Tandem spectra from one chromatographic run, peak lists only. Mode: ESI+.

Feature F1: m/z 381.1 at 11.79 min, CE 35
top (70-100%) | 363.0
mid (10-30%) | 247.9
low (0-10%) | 212.7, 248.9, 211.0

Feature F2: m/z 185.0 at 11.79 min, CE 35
top (70-100%) | 166.9
mid (10-30%) | 167.9
low (0-10%) | 87.0

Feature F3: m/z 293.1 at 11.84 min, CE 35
top (70-100%) | 146.9
low (0-10%) | 130.0, 275.1

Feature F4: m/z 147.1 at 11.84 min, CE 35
top (70-100%) | 129.9

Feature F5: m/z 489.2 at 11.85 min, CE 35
top (70-100%) | 391.1
high (30-70%) | 342.1, 470.8, 147.1, 471.4, 320.1
mid (10-30%) | 185.1, 183.8, 360.9, 361.5, 180.5, 306.3, 473.1, 246.1, 343.0, 429.0, 454.4, 472.3

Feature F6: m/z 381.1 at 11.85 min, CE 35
top (70-100%) | 363.1
low (0-10%) | 219.1, 283.1, 308.2

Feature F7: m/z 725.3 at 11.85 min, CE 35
top (70-100%) | 416.7
high (30-70%) | 255.1, 626.8, 579.1
mid (10-30%) | 651.8, 707.1, 254.4, 324.4, 538.0, 694.0, 349.0
low (0-10%) | 487.0, 481.1, 635.6, 689.0, 683.4, 578.5, 681.1

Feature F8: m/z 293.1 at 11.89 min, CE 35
top (70-100%) | 146.9
low (0-10%) | 130.0

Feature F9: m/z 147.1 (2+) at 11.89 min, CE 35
top (70-100%) | 129.9

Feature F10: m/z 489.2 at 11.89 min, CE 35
top (70-100%) | 343.1
high (30-70%) | 184.1, 427.6, 489.5
mid (10-30%) | 391.3, 315.1, 472.0, 470.6, 279.1, 377.2, 333.3, 210.1, 338.5, 233.2, 360.1, 198.0, 357.3, 374.3

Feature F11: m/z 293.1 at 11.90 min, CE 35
top (70-100%) | 148.0, 147.0
high (30-70%) | 276.2
mid (10-30%) | 249.2
low (0-10%) | 259.1, 250.1, 230.9, 231.9, 247.9, 205.2, 131.0, 229.9, 130.0, 235.4, 212.9

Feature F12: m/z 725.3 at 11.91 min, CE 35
top (70-100%) | 416.8
high (30-70%) | 254.9, 486.7, 578.7, 626.8
mid (10-30%) | 324.8, 472.8, 664.8, 647.2, 480.3, 447.4, 368.4, 441.2, 309.4
low (0-10%) | 495.4, 383.3, 476.8, 602.1

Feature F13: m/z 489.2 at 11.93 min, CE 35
top (70-100%) | 343.2, 470.8, 454.5, 415.1, 147.1
high (30-70%) | 384.4, 472.3, 361.3, 324.5
mid (10-30%) | 325.3, 353.0, 434.5, 184.0, 193.9, 227.9, 391.2
low (0-10%) | 386.3, 342.3

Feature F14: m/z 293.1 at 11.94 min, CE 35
top (70-100%) | 147.0, 147.9
mid (10-30%) | 130.0
low (0-10%) | 276.8, 131.0, 132.0, 276.0, 274.2, 203.9, 285.0, 264.2, 288.5, 230.9

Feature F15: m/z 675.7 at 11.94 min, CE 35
top (70-100%) | 529.1
high (30-70%) | 399.3, 529.8
mid (10-30%) | 331.2, 547.2, 363.2, 576.9, 639.1, 631.9, 479.2
low (0-10%) | 578.0, 629.6, 552.7, 429.2, 291.4, 675.5, 489.5, 353.3

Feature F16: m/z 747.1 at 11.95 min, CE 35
top (70-100%) | 649.0, 600.8
high (30-70%) | 552.1, 702.2, 730.4, 729.1, 501.7, 563.5, 343.3, 634.4
mid (10-30%) | 345.2, 573.1, 234.3, 466.4, 631.0, 524.3

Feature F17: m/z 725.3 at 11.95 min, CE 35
top (70-100%) | 578.9, 255.0, 417.0
high (30-70%) | 416.3
mid (10-30%) | 502.1, 487.0, 689.2, 627.0
low (0-10%) | 708.2, 589.2, 350.9, 579.5

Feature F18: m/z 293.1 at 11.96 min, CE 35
top (70-100%) | 148.0
high (30-70%) | 146.9
mid (10-30%) | 276.0
low (0-10%) | 247.9, 131.0, 276.8, 285.7, 284.8, 259.2, 130.1, 251.1, 132.0, 94.9, 260.0, 234.0

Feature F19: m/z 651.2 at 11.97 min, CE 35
top (70-100%) | 504.9
high (30-70%) | 552.9, 553.8
mid (10-30%) | 326.4, 296.0, 405.2, 410.9, 448.1
low (0-10%) | 633.0, 535.2, 505.6, 578.7, 631.0, 227.9, 349.1, 455.3, 386.8, 492.7

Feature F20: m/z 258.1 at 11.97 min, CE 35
top (70-100%) | 103.9

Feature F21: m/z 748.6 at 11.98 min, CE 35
top (70-100%) | 650.3
high (30-70%) | 601.5, 602.4, 244.2
mid (10-30%) | 618.6, 612.4, 682.0, 502.0, 579.9, 628.0, 576.6, 651.2
low (0-10%) | 550.6

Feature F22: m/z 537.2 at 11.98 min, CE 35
top (70-100%) | 519.0, 477.1
high (30-70%) | 239.4, 312.5, 298.6, 283.3, 478.2, 460.9, 316.1, 519.7, 314.6, 285.6, 422.2
mid (10-30%) | 270.5, 438.7, 455.7, 473.3, 456.6

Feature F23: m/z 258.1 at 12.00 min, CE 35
top (70-100%) | 103.9

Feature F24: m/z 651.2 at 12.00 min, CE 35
top (70-100%) | 504.9, 552.8
mid (10-30%) | 407.3, 633.2, 361.3, 259.4, 513.2, 381.0, 607.1, 579.0
low (0-10%) | 455.2, 515.3, 212.8, 604.8, 476.8, 298.1, 313.0, 486.9

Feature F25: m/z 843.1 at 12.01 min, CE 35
top (70-100%) | 782.2, 704.2
high (30-70%) | 783.3
mid (10-30%) | 753.1, 296.9, 722.0, 338.8, 705.1, 642.1
low (0-10%) | 502.1, 542.0, 446.1, 723.3, 617.5, 807.1, 463.8, 745.4, 357.2

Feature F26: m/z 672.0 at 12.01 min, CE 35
top (70-100%) | 367.1, 536.3, 538.3, 526.0
high (30-70%) | 636.1, 542.9, 415.2, 413.3, 654.1, 595.9, 573.8, 337.5, 479.3
mid (10-30%) | 336.5, 365.5, 553.2, 322.4, 427.3

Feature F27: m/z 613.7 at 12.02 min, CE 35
top (70-100%) | 307.3, 367.0, 467.1
high (30-70%) | 515.0, 597.4, 311.2, 404.9, 516.0, 468.0, 323.0, 484.1
mid (10-30%) | 466.3, 358.1, 595.7, 481.0, 324.4, 483.4, 479.1

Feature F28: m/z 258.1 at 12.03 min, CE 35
top (70-100%) | 103.9

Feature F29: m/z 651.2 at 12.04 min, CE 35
top (70-100%) | 553.0, 405.1
high (30-70%) | 504.5
mid (10-30%) | 633.1, 613.8, 561.0, 454.8, 505.1, 342.9
low (0-10%) | 522.1, 423.3, 436.6, 515.3, 344.0, 381.1, 435.2, 307.2, 349.3

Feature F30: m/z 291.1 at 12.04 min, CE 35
top (70-100%) | 273.1
high (30-70%) | 157.9
mid (10-30%) | 133.0, 228.0, 115.9, 114.9, 176.0
low (0-10%) | 274.0, 159.0, 246.1

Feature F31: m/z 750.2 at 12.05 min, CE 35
top (70-100%) | 651.9
high (30-70%) | 694.6
mid (10-30%) | 731.4, 603.1, 602.1, 667.7, 509.7, 388.6, 620.5, 652.8, 528.3, 595.7, 750.5, 511.8
low (0-10%) | 567.9, 506.1, 296.1, 658.5

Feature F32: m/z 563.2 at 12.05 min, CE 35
top (70-100%) | 465.2, 545.3
high (30-70%) | 417.1, 464.5, 443.4, 296.6
mid (10-30%) | 544.1, 312.3, 319.1
low (0-10%) | 515.6, 419.1, 435.2, 430.7, 225.0, 428.4, 474.9, 521.5, 516.5

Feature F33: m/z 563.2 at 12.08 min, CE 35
top (70-100%) | 545.1
high (30-70%) | 417.0, 464.4
mid (10-30%) | 444.1, 254.9, 430.7, 530.6, 416.0, 312.2, 465.0, 502.7, 346.1, 519.3, 317.1, 451.1, 463.4
low (0-10%) | 435.0, 222.3

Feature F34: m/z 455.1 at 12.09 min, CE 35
top (70-100%) | 293.0
high (30-70%) | 437.1
mid (10-30%) | 382.8, 392.9, 356.9, 317.0, 382.0, 426.8
low (0-10%) | 187.0, 369.2, 300.3, 216.4, 338.0, 391.1

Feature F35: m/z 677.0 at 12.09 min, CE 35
top (70-100%) | 530.9
high (30-70%) | 578.8, 658.8
mid (10-30%) | 660.5, 503.1, 466.2, 512.8, 443.4, 557.8, 633.7, 369.4
low (0-10%) | 493.4, 544.8, 577.3, 468.1, 479.9, 484.9, 659.7

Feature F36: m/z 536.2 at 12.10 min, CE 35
top (70-100%) | 254.8
high (30-70%) | 416.8
mid (10-30%) | 477.0, 163.0, 476.1, 518.2
low (0-10%) | 519.3, 324.9, 447.3, 279.2, 251.0

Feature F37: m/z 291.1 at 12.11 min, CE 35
top (70-100%) | 273.1
high (30-70%) | 157.9
mid (10-30%) | 132.9, 228.1, 115.9, 114.9, 176.0
low (0-10%) | 274.1, 158.9, 246.1

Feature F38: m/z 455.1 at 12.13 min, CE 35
top (70-100%) | 293.1
mid (10-30%) | 437.3, 326.2, 337.0, 418.5, 216.8, 317.3, 223.3, 365.1
low (0-10%) | 252.2, 422.9, 256.8, 322.7

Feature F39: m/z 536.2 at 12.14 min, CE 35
top (70-100%) | 254.9
high (30-70%) | 416.9
low (0-10%) | 162.8, 324.8, 476.1, 518.1

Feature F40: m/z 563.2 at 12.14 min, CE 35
top (70-100%) | 415.8, 416.8, 544.6
high (30-70%) | 312.3, 502.8, 545.6, 435.3, 447.3
mid (10-30%) | 464.9, 297.2, 315.0, 399.1, 513.5, 528.5, 407.8, 212.7, 458.9, 294.5

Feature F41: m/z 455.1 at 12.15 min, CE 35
top (70-100%) | 384.9, 358.0
high (30-70%) | 259.9, 439.3, 446.5, 328.1, 336.7, 222.0, 293.0, 297.9, 337.3
mid (10-30%) | 438.5, 263.9, 262.0, 327.1, 284.9, 437.6, 322.8

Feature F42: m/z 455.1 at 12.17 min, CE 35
top (70-100%) | 293.2, 308.1
high (30-70%) | 309.3, 357.0, 354.1, 364.8, 373.3
mid (10-30%) | 411.1

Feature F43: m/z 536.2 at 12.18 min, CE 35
top (70-100%) | 254.9
high (30-70%) | 417.0
low (0-10%) | 416.3, 163.0, 324.8

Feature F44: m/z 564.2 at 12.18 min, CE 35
top (70-100%) | 254.9
high (30-70%) | 416.8
low (0-10%) | 162.9, 325.0

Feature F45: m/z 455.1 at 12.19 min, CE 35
top (70-100%) | 358.0, 293.2
high (30-70%) | 438.5, 395.7, 439.4, 393.7, 252.8, 376.0, 366.6, 255.2, 421.4, 294.2, 184.0
mid (10-30%) | 262.0, 178.1, 391.4, 274.5, 273.1

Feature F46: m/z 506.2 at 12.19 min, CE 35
top (70-100%) | 254.9
high (30-70%) | 416.8
mid (10-30%) | 163.0, 488.2
low (0-10%) | 147.8, 408.0

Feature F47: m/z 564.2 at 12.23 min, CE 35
top (70-100%) | 255.0
high (30-70%) | 416.9
low (0-10%) | 162.9, 324.9, 416.2

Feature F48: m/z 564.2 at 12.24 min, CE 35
top (70-100%) | 254.9
high (30-70%) | 416.8
low (0-10%) | 255.9, 417.9, 324.8, 162.8

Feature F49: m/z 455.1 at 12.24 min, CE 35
top (70-100%) | 438.2, 293.2, 358.3
high (30-70%) | 309.2, 253.1, 439.0, 261.7, 412.0
mid (10-30%) | 293.9, 335.5, 187.2, 381.0, 284.5, 211.0
low (0-10%) | 395.8, 323.1

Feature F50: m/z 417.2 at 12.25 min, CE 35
top (70-100%) | 255.0
high (30-70%) | 162.9
mid (10-30%) | 385.6, 399.9, 324.7, 399.0
low (0-10%) | 304.4, 167.1, 371.1, 374.0, 240.7, 341.0, 133.8, 280.3, 127.0, 286.2

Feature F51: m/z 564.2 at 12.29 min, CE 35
top (70-100%) | 254.9
high (30-70%) | 416.8
low (0-10%) | 324.8, 163.0

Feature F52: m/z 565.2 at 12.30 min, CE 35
top (70-100%) | 254.9
high (30-70%) | 416.8
low (0-10%) | 256.0, 163.0, 416.1, 417.9

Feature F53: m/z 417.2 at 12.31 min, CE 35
top (70-100%) | 254.9
mid (10-30%) | 162.9, 381.3, 399.5, 382.4, 147.9, 398.5, 324.8
low (0-10%) | 249.3, 274.2, 357.0, 183.2, 288.2, 270.0, 283.2, 297.0, 144.8, 346.1

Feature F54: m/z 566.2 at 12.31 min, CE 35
top (70-100%) | 254.8
high (30-70%) | 256.9, 418.8, 255.8, 416.9
mid (10-30%) | 417.8
low (0-10%) | 475.9, 224.1, 380.9, 547.9, 164.9, 506.1, 162.7

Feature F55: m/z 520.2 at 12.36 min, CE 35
top (70-100%) | 254.8
high (30-70%) | 416.9
mid (10-30%) | 502.3, 162.9
low (0-10%) | 255.4, 261.9, 373.1, 503.2, 355.0, 324.9, 405.3

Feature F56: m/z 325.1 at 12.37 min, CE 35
top (70-100%) | 268.1, 288.9
mid (10-30%) | 270.9, 269.1, 288.3, 162.8, 258.8, 306.9
low (0-10%) | 253.0, 144.8, 126.9, 262.0, 247.1, 258.1, 177.0, 216.8, 222.9, 212.0

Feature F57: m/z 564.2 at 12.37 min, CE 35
top (70-100%) | 254.9
high (30-70%) | 256.0, 416.8
mid (10-30%) | 417.9
low (0-10%) | 162.9, 324.8

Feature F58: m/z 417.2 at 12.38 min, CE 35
top (70-100%) | 255.0
mid (10-30%) | 399.3, 288.3, 324.8
low (0-10%) | 344.9, 356.9, 381.8, 316.8, 243.3, 316.0, 244.2, 314.4, 408.9, 162.9, 144.6, 363.3, 372.9, 249.4

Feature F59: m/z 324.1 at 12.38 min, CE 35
top (70-100%) | 268.1
mid (10-30%) | 177.0
low (0-10%) | 148.0, 212.0

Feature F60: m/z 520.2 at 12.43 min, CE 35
top (70-100%) | 254.9
high (30-70%) | 502.3
mid (10-30%) | 416.9
low (0-10%) | 162.8, 387.3, 424.4, 433.3, 200.6, 404.2, 477.3, 211.1, 438.7, 296.5, 314.8, 177.1, 312.3

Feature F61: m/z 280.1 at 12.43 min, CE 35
top (70-100%) | 103.9
high (30-70%) | 177.0
mid (10-30%) | 265.0, 262.0
low (0-10%) | 86.9, 86.0

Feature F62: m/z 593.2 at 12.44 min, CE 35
top (70-100%) | 176.9
high (30-70%) | 416.8, 255.1
mid (10-30%) | 457.2, 455.2, 325.0
low (0-10%) | 254.5, 575.1, 477.2, 248.9

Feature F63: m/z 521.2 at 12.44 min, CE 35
top (70-100%) | 256.0, 503.0
high (30-70%) | 255.0
mid (10-30%) | 243.2, 392.1, 460.6, 290.4, 296.5, 520.8, 513.1, 418.1, 346.0, 423.1, 318.2, 176.9, 163.0, 319.2, 313.4

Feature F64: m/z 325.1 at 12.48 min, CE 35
top (70-100%) | 290.0
high (30-70%) | 289.4
mid (10-30%) | 269.2, 272.1, 270.1, 308.0, 259.9
low (0-10%) | 163.1, 253.8, 144.9, 271.4, 127.9, 268.2, 163.9, 259.2, 145.9

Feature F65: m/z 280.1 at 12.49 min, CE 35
top (70-100%) | 104.0
mid (10-30%) | 177.0, 261.9, 265.1
low (0-10%) | 86.9, 244.1

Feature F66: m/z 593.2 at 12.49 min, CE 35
top (70-100%) | 177.0
high (30-70%) | 254.8, 416.8
low (0-10%) | 457.2, 549.9, 476.8, 455.2

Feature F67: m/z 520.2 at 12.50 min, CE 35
top (70-100%) | 502.2, 254.8
mid (10-30%) | 485.3, 459.9, 270.5, 416.9, 148.0, 503.0, 336.9, 177.1, 441.5, 298.3, 240.1, 501.4, 222.3, 384.1, 199.1, 477.6

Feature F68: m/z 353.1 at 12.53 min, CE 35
top (70-100%) | 176.9
mid (10-30%) | 191.1
low (0-10%) | 335.3, 133.9, 231.1, 293.0, 232.0

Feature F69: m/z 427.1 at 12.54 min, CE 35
top (70-100%) | 298.0

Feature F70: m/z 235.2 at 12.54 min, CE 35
top (70-100%) | 117.9
low (0-10%) | 131.9

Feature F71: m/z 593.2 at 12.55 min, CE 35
top (70-100%) | 177.0, 255.0
high (30-70%) | 417.0
mid (10-30%) | 416.3, 574.9
low (0-10%) | 476.8, 457.3, 546.8, 325.0, 464.4, 371.2

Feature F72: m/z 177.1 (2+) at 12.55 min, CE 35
top (70-100%) | 133.9
mid (10-30%) | 60.8

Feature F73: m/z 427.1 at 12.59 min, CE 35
top (70-100%) | 298.0

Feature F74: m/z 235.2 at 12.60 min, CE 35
top (70-100%) | 117.9
low (0-10%) | 132.0

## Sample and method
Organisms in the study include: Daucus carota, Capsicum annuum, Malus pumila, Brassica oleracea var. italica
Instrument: LTQ-FT (Thermo Fisher Scientific)
Sample: organism: Spinacia oleracea; isolate: KDRI2022_SE62_KP013; tissue: shoot
Dataset: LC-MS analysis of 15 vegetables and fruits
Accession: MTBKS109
